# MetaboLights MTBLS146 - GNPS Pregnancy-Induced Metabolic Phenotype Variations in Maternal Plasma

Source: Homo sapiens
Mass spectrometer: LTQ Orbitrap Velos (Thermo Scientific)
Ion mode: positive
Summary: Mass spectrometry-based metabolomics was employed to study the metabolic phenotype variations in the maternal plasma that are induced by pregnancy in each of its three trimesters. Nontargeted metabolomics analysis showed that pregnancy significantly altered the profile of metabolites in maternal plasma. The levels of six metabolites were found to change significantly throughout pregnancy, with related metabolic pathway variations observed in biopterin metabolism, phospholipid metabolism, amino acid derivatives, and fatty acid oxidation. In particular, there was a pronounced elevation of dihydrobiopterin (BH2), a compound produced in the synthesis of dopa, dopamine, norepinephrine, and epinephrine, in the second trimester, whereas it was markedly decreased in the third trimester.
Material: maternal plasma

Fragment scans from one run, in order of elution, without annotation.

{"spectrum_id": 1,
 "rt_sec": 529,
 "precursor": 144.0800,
 "ions": [[127.106, 100], [99.128, 35], [126.136, 29], [102.112, 16], [103.057, 13], [111.114, 10], [101.087, 10], [85.033, 8], [128.049, 7]]}

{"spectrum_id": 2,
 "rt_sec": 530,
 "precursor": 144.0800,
 "ions": [[127.127, 100], [112.128, 65], [99.124, 45], [126.051, 23], [115.106, 14], [88.096, 13], [85.093, 13], [118.104, 10], [101.073, 9], [113.080, 5]]}

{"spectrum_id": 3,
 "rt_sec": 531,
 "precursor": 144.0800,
 "ions": [[127.026, 100], [117.032, 47], [126.165, 30], [99.132, 26], [98.125, 23], [84.092, 22], [99.971, 11], [100.976, 11], [85.057, 9], [111.138, 7], [113.053, 6], [115.101, 6], [114.099, 5]]}

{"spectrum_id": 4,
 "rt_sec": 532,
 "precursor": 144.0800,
 "ions": [[127.061, 100], [112.148, 41], [117.134, 24], [84.111, 15], [116.138, 13], [100.133, 9], [100.992, 8], [61.943, 5], [129.019, 5]]}

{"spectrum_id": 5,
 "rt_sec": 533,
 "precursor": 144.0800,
 "ions": [[117.139, 100], [127.139, 81], [116.081, 32], [100.979, 28], [112.032, 26], [102.032, 9], [85.106, 8], [96.121, 5], [111.085, 4]]}

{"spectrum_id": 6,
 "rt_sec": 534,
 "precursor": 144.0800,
 "ions": [[117.131, 100], [112.125, 62], [99.064, 47], [101.034, 26], [100.117, 13], [103.037, 11], [88.110, 10], [126.071, 10], [111.113, 4]]}

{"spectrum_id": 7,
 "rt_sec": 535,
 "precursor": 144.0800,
 "ions": [[127.138, 100], [99.105, 42], [117.009, 19], [115.069, 15], [117.933, 7], [108.112, 5]]}

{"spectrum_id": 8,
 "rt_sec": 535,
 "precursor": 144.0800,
 "ions": [[127.067, 100], [98.129, 24], [99.064, 19], [126.122, 7], [101.117, 6], [116.156, 4]]}

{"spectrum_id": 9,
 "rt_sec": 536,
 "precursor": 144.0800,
 "ions": [[127.057, 100], [98.088, 22], [126.136, 13], [84.098, 10], [116.099, 10], [111.135, 6], [101.087, 5], [88.049, 4]]}

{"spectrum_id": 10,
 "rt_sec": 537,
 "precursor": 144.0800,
 "ions": [[127.080, 100], [99.051, 29], [126.130, 22], [102.126, 7], [116.117, 6]]}

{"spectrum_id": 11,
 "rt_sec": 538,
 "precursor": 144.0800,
 "ions": [[127.036, 100], [99.065, 38], [112.081, 28], [98.109, 23], [126.117, 10], [116.132, 10], [101.072, 8], [111.092, 6], [113.024, 5], [115.036, 5]]}

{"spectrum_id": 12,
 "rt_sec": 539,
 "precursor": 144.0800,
 "ions": [[127.070, 100], [112.072, 29], [99.046, 24], [98.096, 23], [117.149, 15], [126.144, 14], [84.084, 11], [116.081, 10], [102.108, 8], [101.022, 6]]}

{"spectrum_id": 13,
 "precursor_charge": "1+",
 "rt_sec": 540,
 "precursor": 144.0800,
 "ions": [[127.073, 100], [98.134, 30], [99.042, 29], [84.064, 22], [126.070, 16], [116.074, 13], [101.132, 8], [102.098, 6], [85.094, 5], [109.132, 4]]}

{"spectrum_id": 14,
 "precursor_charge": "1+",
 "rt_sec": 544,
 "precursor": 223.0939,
 "ions": [[205.024, 100], [190.969, 66], [165.138, 37], [177.030, 19], [179.092, 16], [195.122, 15], [178.103, 14], [204.081, 13], [163.037, 13], [149.170, 12], [180.049, 8], [166.135, 8], [167.132, 7], [208.952, 7]]}

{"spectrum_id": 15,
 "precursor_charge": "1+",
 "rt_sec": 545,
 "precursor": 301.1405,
 "ions": [[245.154, 100], [257.123, 33], [283.194, 21], [255.151, 19], [201.002, 9], [171.042, 8], [269.118, 7], [284.239, 7], [256.189, 7], [265.214, 6]]}

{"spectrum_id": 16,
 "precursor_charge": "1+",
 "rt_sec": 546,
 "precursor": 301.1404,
 "ions": [[245.129, 100], [257.113, 28], [283.189, 20], [255.142, 19], [170.990, 10], [269.213, 7], [256.192, 7], [200.985, 7], [265.167, 5]]}

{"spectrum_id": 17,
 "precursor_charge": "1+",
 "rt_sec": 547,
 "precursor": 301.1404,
 "ions": [[245.156, 100], [257.139, 27], [283.131, 20], [255.144, 14], [171.025, 9], [256.259, 8], [269.184, 7], [200.990, 7], [284.183, 5], [265.306, 5]]}

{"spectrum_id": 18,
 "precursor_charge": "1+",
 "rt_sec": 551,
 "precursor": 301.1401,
 "ions": [[245.127, 100], [257.139, 26], [283.130, 18], [255.126, 14], [170.995, 11], [256.296, 7], [269.148, 6], [200.988, 6]]}

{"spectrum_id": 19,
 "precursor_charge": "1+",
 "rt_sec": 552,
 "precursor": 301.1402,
 "ions": [[245.158, 100], [257.123, 26], [283.188, 15], [171.003, 11], [255.151, 9], [269.104, 7], [201.013, 6], [256.211, 6]]}

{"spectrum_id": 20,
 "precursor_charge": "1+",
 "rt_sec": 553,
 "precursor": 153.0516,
 "ions": [[135.070, 100], [121.095, 97], [125.090, 58], [107.127, 20], [111.120, 20], [109.070, 15], [139.151, 14], [135.995, 12], [123.088, 7]]}

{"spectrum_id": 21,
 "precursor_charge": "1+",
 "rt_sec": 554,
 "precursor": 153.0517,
 "ions": [[135.112, 100], [121.099, 92], [125.098, 45], [136.157, 8], [139.037, 7]]}

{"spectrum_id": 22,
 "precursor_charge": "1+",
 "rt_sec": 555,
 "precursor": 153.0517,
 "ions": [[121.077, 100], [135.112, 89], [125.061, 49], [111.114, 20], [109.094, 8], [139.117, 6], [83.044, 5]]}

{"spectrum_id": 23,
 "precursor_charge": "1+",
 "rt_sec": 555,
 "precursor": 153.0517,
 "ions": [[121.045, 100], [135.112, 77], [125.075, 44], [111.139, 16], [107.120, 16], [109.012, 11], [93.088, 10], [139.154, 6], [136.077, 4]]}

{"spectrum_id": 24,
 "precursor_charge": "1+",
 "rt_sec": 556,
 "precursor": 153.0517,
 "ions": [[121.059, 100], [135.084, 83], [125.057, 45], [111.140, 16], [107.075, 11], [136.152, 10], [109.077, 8], [139.105, 7]]}

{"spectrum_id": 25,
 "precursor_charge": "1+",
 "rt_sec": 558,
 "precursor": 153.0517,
 "ions": [[135.112, 100], [121.043, 98], [125.067, 56], [111.094, 14], [93.081, 11], [107.131, 11], [95.061, 9], [139.069, 6], [136.080, 5], [123.132, 4]]}

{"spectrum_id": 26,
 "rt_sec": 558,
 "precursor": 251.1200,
 "ions": [[223.022, 100], [219.003, 20], [233.132, 12], [204.973, 8], [207.033, 5]]}

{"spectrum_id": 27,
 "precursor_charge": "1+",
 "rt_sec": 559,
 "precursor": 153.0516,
 "ions": [[135.092, 100], [121.025, 100], [125.062, 56], [107.056, 17], [111.087, 14], [136.138, 9], [139.071, 5]]}

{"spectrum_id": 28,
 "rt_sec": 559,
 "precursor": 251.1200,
 "ions": [[223.041, 100], [219.041, 18], [233.166, 13], [204.976, 10], [191.018, 5], [207.111, 4]]}

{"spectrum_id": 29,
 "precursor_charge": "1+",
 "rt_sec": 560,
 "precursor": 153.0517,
 "ions": [[121.061, 100], [135.060, 82], [125.058, 54], [107.147, 12], [139.122, 10], [109.111, 8], [97.010, 6]]}

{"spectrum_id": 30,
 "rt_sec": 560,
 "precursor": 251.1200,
 "ions": [[222.973, 100], [219.008, 20], [233.104, 14], [205.078, 10], [190.977, 6], [207.077, 6]]}

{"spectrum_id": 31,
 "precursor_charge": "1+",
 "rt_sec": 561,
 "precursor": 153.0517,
 "ions": [[121.069, 100], [135.109, 84], [125.089, 49], [111.086, 14], [107.100, 13], [93.113, 9], [136.152, 5]]}

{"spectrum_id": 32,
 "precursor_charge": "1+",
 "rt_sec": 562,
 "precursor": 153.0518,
 "ions": [[121.057, 100], [135.053, 79], [125.080, 37], [107.079, 18], [111.094, 14], [109.087, 8], [136.114, 6]]}

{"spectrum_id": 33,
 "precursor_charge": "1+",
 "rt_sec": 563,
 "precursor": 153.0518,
 "ions": [[121.078, 100], [135.075, 66], [125.099, 41], [138.923, 8], [97.113, 5], [136.148, 5], [83.086, 5], [123.080, 5]]}

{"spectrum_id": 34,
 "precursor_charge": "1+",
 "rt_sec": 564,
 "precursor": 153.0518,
 "ions": [[121.023, 100], [135.061, 77], [125.052, 47], [111.090, 16], [107.108, 15], [93.082, 9], [139.026, 8], [97.115, 6], [83.049, 5], [123.064, 5]]}

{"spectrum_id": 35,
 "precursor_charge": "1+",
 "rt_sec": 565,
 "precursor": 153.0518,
 "ions": [[121.039, 100], [135.038, 64], [125.099, 39], [111.109, 13], [93.094, 7], [109.096, 7], [139.141, 7], [83.037, 5], [136.080, 5]]}

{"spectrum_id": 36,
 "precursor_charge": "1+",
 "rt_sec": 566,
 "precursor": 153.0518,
 "ions": [[121.076, 100], [135.078, 68], [125.077, 40], [111.122, 20], [107.066, 16], [139.046, 8], [109.124, 7], [123.061, 5]]}

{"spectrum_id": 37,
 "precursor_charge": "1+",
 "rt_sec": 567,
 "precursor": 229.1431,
 "ions": [[211.151, 100], [147.092, 42], [129.104, 37], [193.139, 12], [111.127, 8], [201.053, 7], [197.056, 7], [141.118, 4]]}

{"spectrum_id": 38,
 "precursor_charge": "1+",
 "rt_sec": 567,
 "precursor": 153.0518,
 "ions": [[121.054, 100], [135.066, 73], [125.125, 40], [111.138, 14], [107.076, 13], [109.118, 6], [97.097, 5]]}

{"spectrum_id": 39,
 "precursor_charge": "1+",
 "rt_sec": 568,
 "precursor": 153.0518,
 "ions": [[121.064, 100], [135.074, 71], [125.053, 41], [111.114, 16], [93.117, 9], [109.118, 9], [83.101, 6], [139.113, 6], [95.053, 6], [136.119, 5], [123.097, 5]]}

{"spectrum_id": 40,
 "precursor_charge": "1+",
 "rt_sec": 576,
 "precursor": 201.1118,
 "ions": [[183.095, 100], [129.009, 88], [111.064, 25], [169.021, 8], [147.040, 6], [154.995, 5], [173.032, 4]]}

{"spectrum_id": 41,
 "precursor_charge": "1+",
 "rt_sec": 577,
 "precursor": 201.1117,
 "ions": [[183.083, 100], [129.080, 89], [111.093, 27], [169.070, 8], [147.074, 5], [155.015, 5], [157.047, 5], [171.072, 4], [173.088, 4]]}

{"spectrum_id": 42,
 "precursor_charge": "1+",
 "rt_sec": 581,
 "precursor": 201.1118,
 "ions": [[183.065, 100], [129.068, 89], [111.060, 28], [169.030, 9], [147.067, 7], [155.036, 6], [173.060, 5], [170.990, 4]]}

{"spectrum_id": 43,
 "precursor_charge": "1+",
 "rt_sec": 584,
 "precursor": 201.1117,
 "ions": [[183.088, 100], [129.074, 86], [111.063, 28], [169.023, 8], [147.072, 6], [155.031, 5], [173.081, 5], [184.121, 4]]}

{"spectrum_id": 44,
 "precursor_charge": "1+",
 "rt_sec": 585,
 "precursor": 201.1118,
 "ions": [[183.118, 100], [129.111, 82], [111.120, 27], [169.054, 7], [184.092, 4], [155.037, 4]]}

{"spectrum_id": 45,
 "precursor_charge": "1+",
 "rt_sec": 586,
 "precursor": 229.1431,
 "ions": [[211.153, 100], [147.108, 46], [129.104, 33], [193.135, 11], [111.107, 7], [197.121, 6], [141.143, 4]]}

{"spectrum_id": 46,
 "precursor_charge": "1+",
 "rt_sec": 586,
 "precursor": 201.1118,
 "ions": [[183.135, 100], [129.093, 83], [111.127, 28], [169.142, 9], [147.071, 7], [155.063, 4], [184.206, 4], [173.074, 4]]}

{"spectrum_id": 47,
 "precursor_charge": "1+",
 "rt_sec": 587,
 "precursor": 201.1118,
 "ions": [[183.099, 100], [129.050, 90], [111.069, 28], [169.024, 9], [147.068, 7], [173.142, 6]]}

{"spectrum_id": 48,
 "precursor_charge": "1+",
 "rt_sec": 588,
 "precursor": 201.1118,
 "ions": [[183.070, 100], [129.072, 91], [111.064, 27], [169.026, 9], [147.042, 8], [173.092, 5], [155.024, 5]]}

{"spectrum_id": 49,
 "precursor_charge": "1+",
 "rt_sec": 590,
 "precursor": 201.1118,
 "ions": [[183.096, 100], [129.066, 99], [111.076, 28], [169.057, 11], [147.073, 6], [173.072, 5], [101.096, 4], [155.048, 4]]}

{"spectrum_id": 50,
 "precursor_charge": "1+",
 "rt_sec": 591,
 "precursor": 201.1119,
 "ions": [[183.136, 100], [129.091, 80], [111.091, 30], [169.016, 10], [147.092, 7], [173.151, 7], [155.078, 5]]}

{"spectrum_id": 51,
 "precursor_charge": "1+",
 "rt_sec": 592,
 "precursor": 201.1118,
 "ions": [[183.104, 100], [129.045, 84], [111.073, 27], [168.990, 8], [147.092, 6], [173.149, 5], [101.131, 4]]}

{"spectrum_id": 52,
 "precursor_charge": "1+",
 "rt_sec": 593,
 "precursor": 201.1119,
 "ions": [[183.072, 100], [129.067, 90], [111.068, 28], [169.085, 9], [173.065, 6], [147.074, 6], [155.085, 5], [171.008, 5], [101.083, 4]]}

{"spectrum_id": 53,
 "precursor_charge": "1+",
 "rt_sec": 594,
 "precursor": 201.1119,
 "ions": [[183.128, 100], [129.080, 94], [111.083, 26], [169.020, 12], [147.126, 7], [173.102, 6], [155.061, 5], [101.132, 4]]}

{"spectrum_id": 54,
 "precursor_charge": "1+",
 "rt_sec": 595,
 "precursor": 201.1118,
 "ions": [[183.095, 100], [129.063, 90], [111.109, 26], [169.052, 10], [147.076, 6], [155.030, 6], [173.160, 5], [171.057, 4]]}

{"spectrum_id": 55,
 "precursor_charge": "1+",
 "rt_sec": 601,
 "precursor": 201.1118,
 "ions": [[183.092, 100], [129.088, 91], [111.088, 29], [169.064, 11], [173.081, 11], [147.068, 7], [155.086, 7], [159.066, 6], [157.125, 4]]}

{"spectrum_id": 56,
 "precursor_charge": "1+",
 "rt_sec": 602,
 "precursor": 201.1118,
 "ions": [[183.118, 100], [129.053, 91], [111.071, 29], [173.079, 10], [169.043, 10], [147.052, 7], [155.063, 6], [159.120, 5], [101.123, 5], [157.067, 4]]}

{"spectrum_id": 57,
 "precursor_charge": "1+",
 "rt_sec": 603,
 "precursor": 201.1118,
 "ions": [[183.132, 100], [129.122, 93], [111.136, 31], [173.091, 10], [169.083, 9], [155.081, 6], [147.114, 5], [101.135, 5], [159.137, 5]]}

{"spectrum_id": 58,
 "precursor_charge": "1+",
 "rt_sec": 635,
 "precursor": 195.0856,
 "ions": [[177.148, 100], [163.061, 100], [138.127, 33], [135.119, 28], [167.160, 22], [149.188, 21], [165.010, 17], [139.178, 17], [153.168, 17], [151.125, 14], [178.076, 6], [154.168, 5], [164.176, 5]]}

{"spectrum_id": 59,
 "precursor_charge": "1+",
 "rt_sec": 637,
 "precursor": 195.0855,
 "ions": [[163.042, 100], [177.115, 66], [138.135, 30], [135.124, 24], [149.178, 18], [165.140, 16], [139.096, 13], [151.148, 12], [153.116, 10], [181.043, 8], [167.124, 8], [178.104, 7], [150.068, 7], [121.158, 6]]}

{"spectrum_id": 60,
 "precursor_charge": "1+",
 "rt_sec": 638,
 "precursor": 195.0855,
 "ions": [[163.066, 100], [177.132, 64], [138.076, 21], [139.104, 21], [149.129, 15], [165.036, 14], [167.125, 12], [150.169, 11], [133.109, 8], [151.094, 7], [107.056, 7], [153.145, 6], [121.154, 5], [123.165, 5]]}

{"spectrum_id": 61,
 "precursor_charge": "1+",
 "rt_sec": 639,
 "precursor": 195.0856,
 "ions": [[163.087, 100], [177.160, 78], [135.141, 27], [149.100, 23], [139.153, 17], [164.984, 12], [181.107, 9], [121.147, 8], [180.163, 7], [150.137, 7], [89.124, 5], [152.119, 5], [136.122, 5]]}

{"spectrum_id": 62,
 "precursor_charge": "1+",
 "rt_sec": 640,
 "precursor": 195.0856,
 "ions": [[163.012, 100], [177.111, 76], [138.129, 33], [135.074, 27], [149.167, 26], [139.092, 23], [151.095, 21], [165.018, 18], [167.110, 18], [153.096, 9], [137.098, 7], [166.191, 7], [89.095, 6], [159.184, 5]]}

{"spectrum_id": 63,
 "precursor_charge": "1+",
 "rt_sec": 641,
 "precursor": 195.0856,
 "ions": [[163.067, 100], [177.157, 77], [149.186, 27], [138.105, 21], [167.152, 20], [135.180, 18], [139.131, 16], [165.018, 15], [153.121, 10], [159.167, 6], [179.070, 6], [178.171, 6], [111.139, 6]]}

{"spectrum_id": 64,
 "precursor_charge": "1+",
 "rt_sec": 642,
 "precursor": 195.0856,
 "ions": [[163.045, 100], [177.103, 96], [149.188, 29], [138.132, 25], [135.117, 25], [165.095, 18], [151.141, 14], [167.146, 14], [133.139, 12], [137.175, 9], [125.145, 8], [150.159, 7], [159.102, 7], [179.159, 7]]}

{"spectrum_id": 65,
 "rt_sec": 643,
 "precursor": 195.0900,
 "ions": [[163.050, 100], [177.150, 76], [138.166, 30], [149.102, 21], [135.121, 20], [167.156, 20], [165.021, 19], [153.182, 14], [151.075, 14], [137.153, 11], [133.147, 9], [150.092, 7], [159.150, 7], [179.966, 5]]}

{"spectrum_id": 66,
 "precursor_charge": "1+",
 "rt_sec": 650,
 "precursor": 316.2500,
 "ions": [[257.225, 100], [155.144, 20], [256.288, 11]]}

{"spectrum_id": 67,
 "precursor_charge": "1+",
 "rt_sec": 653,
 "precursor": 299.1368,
 "ions": [[271.228, 100], [284.193, 26], [240.193, 22], [239.180, 18], [257.214, 17], [282.199, 16], [254.203, 16], [255.220, 16], [226.153, 14], [281.244, 11], [272.191, 11], [256.211, 8], [253.214, 7], [238.194, 7]]}

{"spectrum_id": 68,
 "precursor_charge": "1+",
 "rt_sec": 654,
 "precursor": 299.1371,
 "ions": [[271.214, 100], [284.187, 24], [240.157, 22], [239.153, 18], [255.222, 18], [282.163, 17], [257.196, 17], [254.184, 16], [226.152, 14], [272.224, 13], [281.220, 10], [256.205, 8], [212.135, 8], [225.124, 7]]}

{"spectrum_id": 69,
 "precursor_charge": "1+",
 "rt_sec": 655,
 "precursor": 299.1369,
 "ions": [[271.208, 100], [284.182, 27], [240.171, 24], [257.179, 18], [239.148, 17], [255.181, 17], [282.196, 16], [254.159, 16], [226.133, 13], [281.213, 13], [272.198, 11], [256.184, 8], [212.124, 7], [238.160, 7]]}

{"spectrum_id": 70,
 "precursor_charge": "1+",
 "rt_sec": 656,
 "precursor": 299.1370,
 "ions": [[271.238, 100], [284.205, 27], [240.184, 22], [239.187, 18], [255.231, 16], [282.222, 16], [257.225, 16], [254.207, 14], [272.212, 14], [226.158, 13], [281.267, 12], [212.179, 8], [225.189, 7], [253.259, 7]]}

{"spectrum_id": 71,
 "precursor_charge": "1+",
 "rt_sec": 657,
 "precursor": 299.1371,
 "ions": [[271.173, 100], [284.189, 28], [240.181, 21], [257.201, 21], [239.161, 19], [255.194, 19], [282.198, 18], [254.176, 16], [281.243, 14], [226.126, 14], [272.187, 10], [212.142, 8], [256.177, 7], [211.153, 7]]}

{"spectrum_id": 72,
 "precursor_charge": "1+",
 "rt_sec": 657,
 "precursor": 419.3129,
 "ions": [[275.159, 100], [293.246, 44], [127.104, 43], [401.329, 23], [149.018, 20], [266.216, 14], [391.315, 12], [387.256, 8], [402.366, 7], [404.203, 7], [375.275, 6], [208.216, 4]]}

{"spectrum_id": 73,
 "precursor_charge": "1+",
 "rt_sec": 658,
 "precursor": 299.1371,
 "ions": [[271.225, 100], [284.177, 30], [240.149, 21], [255.226, 18], [239.156, 18], [282.190, 18], [257.193, 17], [254.190, 16], [226.128, 15], [281.215, 12], [272.196, 10], [256.207, 8], [238.149, 7], [225.139, 7]]}

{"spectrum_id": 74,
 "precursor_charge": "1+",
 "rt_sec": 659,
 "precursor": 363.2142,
 "ions": [[327.285, 100], [345.278, 57], [309.273, 56], [267.238, 30], [297.284, 23], [281.264, 18], [291.252, 17], [269.267, 17], [121.105, 12], [249.225, 9], [241.235, 9], [285.264, 8], [279.240, 8], [315.304, 8]]}

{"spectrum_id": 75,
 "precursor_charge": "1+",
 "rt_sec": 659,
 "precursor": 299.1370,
 "ions": [[271.249, 100], [284.181, 31], [240.182, 22], [239.170, 18], [255.234, 18], [257.197, 18], [282.187, 17], [254.195, 16], [281.245, 14], [226.173, 13], [272.219, 11], [212.150, 8], [256.169, 8], [238.170, 6]]}

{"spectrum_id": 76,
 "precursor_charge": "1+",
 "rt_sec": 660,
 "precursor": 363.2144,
 "ions": [[327.298, 100], [309.301, 63], [345.306, 59], [267.264, 30], [297.298, 23], [291.281, 18], [281.241, 15], [269.282, 14], [121.126, 12], [249.231, 9], [241.247, 9], [251.231, 9], [279.256, 8], [285.268, 7]]}

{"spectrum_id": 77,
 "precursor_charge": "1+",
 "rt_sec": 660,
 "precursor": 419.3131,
 "ions": [[275.165, 100], [127.120, 48], [293.199, 45], [401.314, 33], [149.015, 24], [391.265, 22], [402.358, 12], [266.177, 11], [387.105, 9], [375.234, 7], [208.150, 7], [373.118, 6], [383.745, 5], [409.950, 5]]}

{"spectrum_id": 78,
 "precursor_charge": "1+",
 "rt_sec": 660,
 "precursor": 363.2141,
 "ions": [[327.308, 100], [309.287, 66], [345.314, 57], [267.257, 25], [297.281, 21], [291.247, 18], [281.253, 15], [269.240, 15], [121.085, 11], [241.192, 9], [279.279, 8], [251.196, 8], [249.221, 7], [315.274, 6]]}

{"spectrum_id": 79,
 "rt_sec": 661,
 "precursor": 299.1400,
 "ions": [[271.204, 100], [284.218, 23], [239.199, 23], [240.210, 21], [257.248, 19], [281.281, 19], [282.217, 19], [255.234, 18], [226.155, 15], [254.215, 15], [272.232, 9], [212.189, 8], [225.161, 8], [256.200, 7]]}

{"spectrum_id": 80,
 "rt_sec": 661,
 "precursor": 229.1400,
 "ions": [[211.137, 100], [147.125, 47], [129.079, 32], [201.129, 12], [193.200, 11], [197.253, 10], [187.151, 8], [183.219, 8], [212.124, 7], [214.077, 6], [141.171, 6], [111.114, 5], [194.221, 5]]}

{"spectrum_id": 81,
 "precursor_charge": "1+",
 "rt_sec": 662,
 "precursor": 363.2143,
 "ions": [[327.317, 100], [309.316, 63], [345.335, 59], [267.261, 29], [297.269, 23], [291.289, 19], [281.279, 17], [269.279, 15], [121.132, 12], [249.206, 9], [279.290, 9], [241.251, 8], [315.311, 8], [251.254, 7]]}

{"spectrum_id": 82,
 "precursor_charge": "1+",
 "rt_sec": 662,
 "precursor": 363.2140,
 "ions": [[327.301, 100], [309.297, 62], [345.304, 60], [267.276, 29], [297.291, 22], [269.264, 17], [291.262, 17], [281.272, 15], [121.121, 11], [279.257, 9], [249.245, 9], [251.219, 9], [241.192, 8], [315.331, 8]]}

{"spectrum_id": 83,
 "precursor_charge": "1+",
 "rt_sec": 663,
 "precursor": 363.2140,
 "ions": [[327.312, 100], [309.285, 63], [345.353, 63], [267.269, 30], [297.312, 25], [291.269, 17], [281.291, 17], [269.263, 15], [121.122, 11], [249.269, 9], [315.338, 8], [251.255, 8], [279.287, 8], [241.231, 8]]}

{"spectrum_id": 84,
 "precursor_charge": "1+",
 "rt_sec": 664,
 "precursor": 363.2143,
 "ions": [[327.284, 100], [309.289, 58], [345.310, 54], [267.248, 27], [297.291, 24], [281.266, 18], [291.263, 16], [269.268, 16], [121.092, 11], [251.207, 8], [279.239, 8], [249.223, 7], [315.326, 7], [241.217, 7]]}

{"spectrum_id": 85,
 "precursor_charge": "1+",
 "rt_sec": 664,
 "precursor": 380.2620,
 "ions": [[210.065, 100], [280.210, 29], [167.016, 24], [209.101, 22], [279.153, 21], [181.018, 10], [138.977, 8], [152.983, 5], [362.318, 4]]}

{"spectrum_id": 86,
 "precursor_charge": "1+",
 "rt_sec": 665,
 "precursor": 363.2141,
 "ions": [[327.295, 100], [309.281, 63], [345.312, 59], [267.261, 28], [297.296, 21], [291.296, 17], [281.270, 15], [269.274, 15], [121.111, 11], [251.238, 10], [249.271, 9], [241.220, 8], [315.309, 7], [279.285, 7]]}

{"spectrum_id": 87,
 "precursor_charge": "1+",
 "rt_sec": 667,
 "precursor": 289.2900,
 "ions": [[106.114, 100], [88.120, 30], [271.332, 19], [107.108, 10], [102.136, 6]]}

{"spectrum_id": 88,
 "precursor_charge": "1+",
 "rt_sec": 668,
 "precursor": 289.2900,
 "ions": [[106.134, 100], [271.329, 17], [107.131, 5]]}

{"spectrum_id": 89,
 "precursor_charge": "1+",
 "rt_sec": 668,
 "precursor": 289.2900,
 "ions": [[88.112, 100], [107.117, 19], [89.119, 6]]}

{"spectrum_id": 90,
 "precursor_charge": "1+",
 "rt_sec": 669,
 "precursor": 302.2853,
 "ions": [[201.178, 100], [285.274, 99], [132.131, 45], [202.177, 41], [183.161, 21], [246.275, 16], [104.104, 14], [173.144, 13], [228.245, 9], [131.118, 7], [207.166, 5], [150.145, 4], [155.139, 4], [220.186, 4]]}

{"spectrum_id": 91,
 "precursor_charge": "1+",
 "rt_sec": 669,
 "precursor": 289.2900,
 "ions": [[107.131, 100], [89.126, 40], [271.967, 19], [103.140, 17], [202.227, 5]]}
